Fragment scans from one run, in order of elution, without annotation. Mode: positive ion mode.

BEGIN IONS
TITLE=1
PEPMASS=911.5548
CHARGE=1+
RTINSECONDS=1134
189.0310 93
241.0623 43
245.0937 294
281.2473 93
301.1559 37
311.2580 367
401.2085 438
611.4065 999
END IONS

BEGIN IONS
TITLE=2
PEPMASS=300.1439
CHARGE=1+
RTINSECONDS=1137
141.0033 249
168.0930 303
190.1608 74
225.2771 49
239.1821 33
239.9611 229
241.0881 126
242.1740 109
257.0598 53
257.9721 48
259.0180 95
264.0401 97
271.9873 38
283.1998 999
END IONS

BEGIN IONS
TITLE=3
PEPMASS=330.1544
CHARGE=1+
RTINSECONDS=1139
83.0617 64
131.1678 26
145.1759 284
185.1956 28
186.0708 999
187.1725 77
207.1316 335
213.2227 54
237.2799 58
241.1884 23
255.1431 31
258.0319 121
259.2892 20
262.0219 23
266.9590 58
268.3304 484
269.2944 37
270.2179 415
272.1234 61
288.8566 66
292.2181 30
294.1192 49
302.3273 23
311.2685 171
312.2849 343
313.2438 167
END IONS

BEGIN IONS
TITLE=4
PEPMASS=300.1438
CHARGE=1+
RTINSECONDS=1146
93.1095 85
105.9396 51
113.1174 44
133.0037 32
153.1955 68
165.0882 67
168.0946 44
186.0955 126
189.9708 83
209.0157 122
214.0832 28
214.9758 30
226.1822 164
232.0851 141
238.0392 96
240.1603 59
241.0995 113
242.1693 38
245.2778 244
254.1346 115
258.8881 69
271.0925 68
272.3170 154
282.0406 852
283.1599 999
284.1310 61
END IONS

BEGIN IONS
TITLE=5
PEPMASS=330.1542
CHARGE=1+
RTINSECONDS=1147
123.1228 25
130.0746 55
145.1163 375
154.1991 27
155.0126 28
169.0628 36
175.1633 32
186.0242 999
187.0072 80
207.1327 273
213.2599 68
229.2679 41
238.2356 145
245.2567 96
254.0789 87
255.1315 61
256.3049 41
258.1404 189
260.2291 50
268.2671 416
269.2837 119
270.2437 558
270.9633 27
272.1468 90
273.0112 53
276.3409 59
284.1604 30
288.0541 36
289.0507 56
291.1460 36
293.6858 62
295.1495 36
302.1588 32
311.3406 248
312.2089 458
313.1327 63
END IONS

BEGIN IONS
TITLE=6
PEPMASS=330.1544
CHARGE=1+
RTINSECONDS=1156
135.0851 33
145.1392 195
149.1443 73
171.1950 39
186.0460 999
207.1877 272
209.1688 32
216.0783 62
225.1349 66
227.2691 44
228.1604 22
229.1448 44
237.2669 26
245.0167 22
254.2156 36
255.2997 59
258.1945 154
270.2416 581
271.2819 74
272.1653 158
273.1928 29
274.0934 38
293.2335 37
294.0649 91
301.2185 49
303.3408 24
311.3175 294
312.3557 394
313.2127 273
END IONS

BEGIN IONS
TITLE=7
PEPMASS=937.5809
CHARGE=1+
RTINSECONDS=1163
313.1182 35
369.1826 99
391.2250 55
557.2068 104
579.3810 999
580.3843 213
613.2686 401
614.2742 71
669.3314 438
670.3343 86
823.4654 52
879.5297 91
880.5302 35
END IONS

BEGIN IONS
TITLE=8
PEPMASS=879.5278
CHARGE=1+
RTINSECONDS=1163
181.0262 85
283.1096 28
313.1201 164
369.1828 266
370.1861 34
391.2246 187
392.2285 25
523.3191 31
557.2073 250
558.2099 47
579.3815 999
580.3850 235
613.2692 539
614.2733 113
669.3319 297
670.3368 72
END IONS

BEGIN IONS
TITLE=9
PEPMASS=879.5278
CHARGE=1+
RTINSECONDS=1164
579.4152 999
613.2966 97
669.3611 263
823.5048 262
END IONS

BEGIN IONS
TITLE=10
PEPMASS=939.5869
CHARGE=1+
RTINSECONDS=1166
181.0249 41
223.9597 35
238.2223 46
263.9197 30
308.3342 32
323.7047 35
369.1814 92
370.1860 113
391.2228 52
456.4721 29
511.5385 38
557.2032 81
558.2061 128
560.7666 34
577.2179 30
579.3802 500
580.3843 999
581.3866 635
585.8811 37
587.3433 36
613.2686 233
614.2704 413
615.2758 248
669.3290 185
670.3350 376
671.3378 311
705.9564 40
880.5281 50
881.5385 105
END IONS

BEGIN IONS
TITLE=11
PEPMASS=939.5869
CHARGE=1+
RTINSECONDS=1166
580.3508 22
879.6670 111
880.5884 999
881.5396 483
882.1664 23
END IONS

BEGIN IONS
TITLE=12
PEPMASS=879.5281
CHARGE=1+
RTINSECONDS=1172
181.0260 72
283.1093 26
313.1197 141
369.1824 247
391.2242 167
523.3184 31
557.2065 237
579.3809 999
613.2684 505
669.3311 307
END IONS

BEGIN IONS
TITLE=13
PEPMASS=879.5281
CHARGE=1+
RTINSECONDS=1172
579.3755 999
580.0167 24
613.2726 87
669.3345 246
823.4780 251
END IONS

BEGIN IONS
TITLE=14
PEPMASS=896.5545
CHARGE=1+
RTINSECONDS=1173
768.7364 30
780.5463 40
811.2469 21
836.5999 24
837.6273 29
838.6404 36
840.5518 34
860.3872 22
878.0757 24
879.5312 999
END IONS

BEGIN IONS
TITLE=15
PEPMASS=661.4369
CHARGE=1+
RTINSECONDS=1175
493.2502 238
549.3124 847
605.3751 999
661.4380 484
END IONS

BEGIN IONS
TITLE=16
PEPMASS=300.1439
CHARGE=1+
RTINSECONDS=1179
93.0921 39
111.1061 27
141.1394 31
171.1326 29
188.1710 26
199.1039 44
240.0475 188
242.2650 194
245.1945 30
261.9615 102
265.1165 23
282.2680 221
283.3216 999
END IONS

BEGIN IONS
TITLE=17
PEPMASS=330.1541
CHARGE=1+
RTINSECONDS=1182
120.9095 60
126.1148 43
145.1767 259
148.1571 90
154.0470 20
163.0863 32
171.1817 37
175.9601 22
177.0663 58
184.1838 22
186.1007 999
198.7910 21
201.2588 32
207.1579 225
223.1778 22
230.2395 34
237.1251 99
253.1988 67
254.2593 34
255.2874 84
258.1607 215
262.2695 31
270.2335 502
273.2634 35
284.1902 32
288.3365 52
289.0260 36
291.9417 30
294.0835 91
295.1623 54
311.2266 355
312.2831 556
313.2603 150
316.1792 29
END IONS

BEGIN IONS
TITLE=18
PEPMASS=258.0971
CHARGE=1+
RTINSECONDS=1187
66.9947 47
81.0229 197
90.0999 79
95.0923 128
97.0346 49
106.1229 51
109.1087 39
115.0494 38
117.0127 75
145.1352 24
147.1642 67
148.9958 37
151.8397 80
155.1278 28
157.0404 53
169.0617 27
173.1285 42
186.1342 169
190.0865 107
198.1842 431
199.1122 400
199.8669 127
201.1714 179
202.2555 191
212.1476 132
213.2530 201
215.1115 50
216.9874 58
220.0829 56
223.2527 25
240.1548 999
241.2303 327
END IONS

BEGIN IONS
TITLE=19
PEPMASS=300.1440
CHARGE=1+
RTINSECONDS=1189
109.0739 181
119.0176 215
126.8975 75
131.1029 44
143.0906 54
168.0242 108
170.1675 82
190.0135 102
193.0952 102
200.0262 48
203.0103 73
213.2305 295
215.1997 141
224.0507 158
227.2455 109
229.2539 51
239.2714 175
241.1042 401
241.8960 282
243.0878 116
244.1058 195
253.1261 168
257.9923 81
259.1116 422
272.2705 198
282.3191 999
283.2021 686
END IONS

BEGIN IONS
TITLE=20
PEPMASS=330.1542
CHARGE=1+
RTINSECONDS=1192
73.0347 96
95.0994 52
99.1363 43
132.1307 67
137.1467 53
145.0558 284
146.1698 45
155.1251 58
170.9371 49
186.0631 999
187.0201 94
207.1809 323
208.2549 45
210.1726 58
213.1898 50
237.2755 135
238.2276 73
253.9415 44
255.0885 54
258.2278 265
262.1405 48
267.1816 62
268.3033 427
270.2437 614
271.2185 56
272.1610 96
273.0843 77
274.2646 54
284.1644 48
288.1847 64
289.2093 64
294.0269 68
295.1934 124
306.7906 49
313.2715 153
316.2436 55
END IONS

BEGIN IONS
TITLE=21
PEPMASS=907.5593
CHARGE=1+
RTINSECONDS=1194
181.0260 77
283.1092 28
313.1198 149
369.1824 248
419.2556 175
551.3501 29
557.2064 251
607.4119 999
608.4165 54
613.2681 529
614.2758 22
669.3310 301
END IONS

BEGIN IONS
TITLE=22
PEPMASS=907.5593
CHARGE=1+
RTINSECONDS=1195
607.3636 999
613.2382 93
669.2740 248
851.4366 253
END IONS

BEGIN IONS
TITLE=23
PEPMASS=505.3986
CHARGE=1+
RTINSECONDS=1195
111.0296 102
193.1931 72
221.0998 102
253.1242 164
254.2501 84
262.7252 111
329.2788 91
337.1573 152
357.2158 77
359.4172 77
385.3240 197
389.8230 168
404.4467 97
416.3439 93
419.0546 90
423.4199 118
428.9874 78
438.2507 70
445.3868 223
446.1938 94
447.3678 302
448.1221 127
456.9628 77
460.0799 132
467.1323 73
468.0512 107
468.8927 88
469.5541 123
470.2421 68
483.1487 71
487.4360 999
488.3667 361
489.5074 74
491.0164 72
496.7222 947
497.5324 600
END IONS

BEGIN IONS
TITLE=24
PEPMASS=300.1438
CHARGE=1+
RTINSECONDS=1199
106.0748 55
128.0712 60
133.9076 96
166.0878 75
167.9799 142
181.9517 40
185.1304 108
192.1032 64
226.2287 221
236.1589 103
237.1924 67
240.2002 157
241.1414 206
241.9520 31
245.1051 117
260.0139 78
262.0117 27
283.2400 999
290.0544 186
END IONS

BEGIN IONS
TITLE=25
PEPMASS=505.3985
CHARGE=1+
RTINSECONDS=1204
122.9748 59
174.1788 85
219.2122 63
231.2082 101
253.0176 66
266.9897 45
297.3465 54
309.1535 79
321.0344 52
333.3534 55
341.3195 48
354.9147 75
367.9738 71
374.3734 46
385.1856 47
387.3787 100
391.4536 44
392.3388 51
393.2769 71
407.1276 55
408.4247 80
436.9560 114
445.2299 196
446.7727 84
447.4622 149
453.9040 67
465.1969 57
467.2293 47
468.1464 118
469.4156 312
470.3949 104
487.3526 999
488.3117 687
489.3613 110
493.2567 82
497.0627 989
END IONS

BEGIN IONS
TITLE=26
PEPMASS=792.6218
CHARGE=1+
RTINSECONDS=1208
184.0733 51
252.2684 109
264.2683 999
282.2790 103
478.3293 56
612.6076 28
614.6228 40
630.6193 26
END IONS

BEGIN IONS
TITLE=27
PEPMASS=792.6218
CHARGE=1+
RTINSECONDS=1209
264.2231 457
478.3126 125
600.5563 33
612.5641 999
614.5772 109
630.5563 341
651.4204 20
734.5450 28
756.5380 32
774.4888 46
END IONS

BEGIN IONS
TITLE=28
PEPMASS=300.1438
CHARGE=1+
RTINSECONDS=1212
91.0507 68
106.1000 52
202.2066 41
215.2071 37
226.1559 37
232.1172 115
240.1285 139
240.9747 56
242.2346 25
244.1938 50
255.2121 43
259.0689 84
269.1875 32
277.0620 49
282.2636 525
283.1654 999
END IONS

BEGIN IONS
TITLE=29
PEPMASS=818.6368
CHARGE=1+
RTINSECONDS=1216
262.3264 54
478.3489 113
504.2838 208
626.6677 25
638.6011 248
640.7275 37
656.6686 81
758.5465 45
760.5161 999
782.6744 74
783.6995 68
800.8669 29
END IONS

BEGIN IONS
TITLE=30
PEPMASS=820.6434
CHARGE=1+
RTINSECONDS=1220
125.0002 39
146.9818 103
184.0732 999
445.2698 23
466.8047 20
473.0876 23
478.3295 113
479.3333 22
504.3454 191
505.3514 24
577.5187 66
578.5340 24
599.5045 45
602.3025 31
677.1149 21
723.4958 26
798.5337 27
END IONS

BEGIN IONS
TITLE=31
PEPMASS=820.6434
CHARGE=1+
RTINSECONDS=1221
184.0350 256
263.3264 44
478.3232 152
479.3106 39
480.4731 30
502.4301 20
504.3357 424
505.4554 84
506.3460 38
564.2632 27
639.7347 47
640.6914 79
651.5502 61
658.7164 44
723.4078 30
761.5897 184
762.6292 697
763.3314 22
782.5607 999
783.5988 320
784.5793 21
791.3338 26
802.6396 83
803.6287 101
END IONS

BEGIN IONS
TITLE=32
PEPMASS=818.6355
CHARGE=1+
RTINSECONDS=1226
184.0890 22
262.2599 25
264.1815 21
478.3290 76
504.3212 279
505.4542 25
638.7059 68
656.6642 29
760.5521 999
761.3276 22
782.5940 102
783.6879 58
801.7958 21
END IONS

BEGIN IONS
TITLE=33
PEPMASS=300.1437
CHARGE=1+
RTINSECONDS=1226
109.0990 125
126.0966 213
182.9225 122
184.9307 410
195.0403 324
198.1818 191
199.0277 170
206.1650 685
207.1424 145
215.9340 138
229.1184 292
234.1627 75
240.2149 161
241.0121 272
244.0456 128
254.2982 257
272.0992 496
282.3211 908
283.2236 999
END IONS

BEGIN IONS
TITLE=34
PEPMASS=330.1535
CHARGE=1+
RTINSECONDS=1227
95.0313 75
101.0513 65
122.0658 41
125.1330 29
130.0070 89
145.1903 435
185.0682 98
186.0254 999
207.1573 299
209.1175 49
213.2047 40
219.2147 48
229.1762 46
231.2100 42
235.1490 29
237.1585 93
238.2063 138
243.2285 35
246.1772 26
254.2622 29
255.2326 48
256.2889 121
258.2384 290
267.0495 31
268.2909 869
270.2444 500
271.1849 65
272.1890 178
273.1652 51
288.3303 33
295.3148 72
302.0567 46
311.1627 208
312.2108 232
313.3366 277
315.1617 78
END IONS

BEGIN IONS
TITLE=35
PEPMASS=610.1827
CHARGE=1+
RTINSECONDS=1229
147.0656 76
149.0448 114
221.0843 327
239.0949 65
266.9989 162
281.0511 232
283.2631 289
285.0095 160
299.0618 96
311.2942 21
326.9658 36
344.9768 26
355.0699 999
400.9846 157
415.0367 100
418.9949 31
END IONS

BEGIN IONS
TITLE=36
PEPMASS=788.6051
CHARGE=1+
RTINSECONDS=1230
184.0224 999
185.0034 243
186.0040 94
END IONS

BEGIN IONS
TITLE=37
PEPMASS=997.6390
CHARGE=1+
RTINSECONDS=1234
189.0307 27
245.0935 106
309.2782 41
339.2892 178
401.2083 211
639.4376 999
640.4412 104
701.3612 21
END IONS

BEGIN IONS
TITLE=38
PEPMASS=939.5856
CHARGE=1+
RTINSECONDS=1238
189.0310 118
241.0623 54
245.0936 354
301.1560 46
309.2785 104
339.2890 390
401.2085 473
639.4375 999
END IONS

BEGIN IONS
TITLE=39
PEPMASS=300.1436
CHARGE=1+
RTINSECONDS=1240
124.0984 36
148.9013 23
167.9484 77
179.2094 82
194.0922 70
209.9514 148
211.2203 68
232.2695 117
239.9445 43
240.9500 97
245.1914 50
254.1953 93
258.2604 53
263.1483 56
282.2061 111
283.3542 999
END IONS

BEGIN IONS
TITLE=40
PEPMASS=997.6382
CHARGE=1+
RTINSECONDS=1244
146.9814 26
189.0311 28
245.0935 136
309.2779 46
339.2891 212
401.2083 245
639.4373 999
END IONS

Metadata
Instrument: LTQ Velos ETD
Sample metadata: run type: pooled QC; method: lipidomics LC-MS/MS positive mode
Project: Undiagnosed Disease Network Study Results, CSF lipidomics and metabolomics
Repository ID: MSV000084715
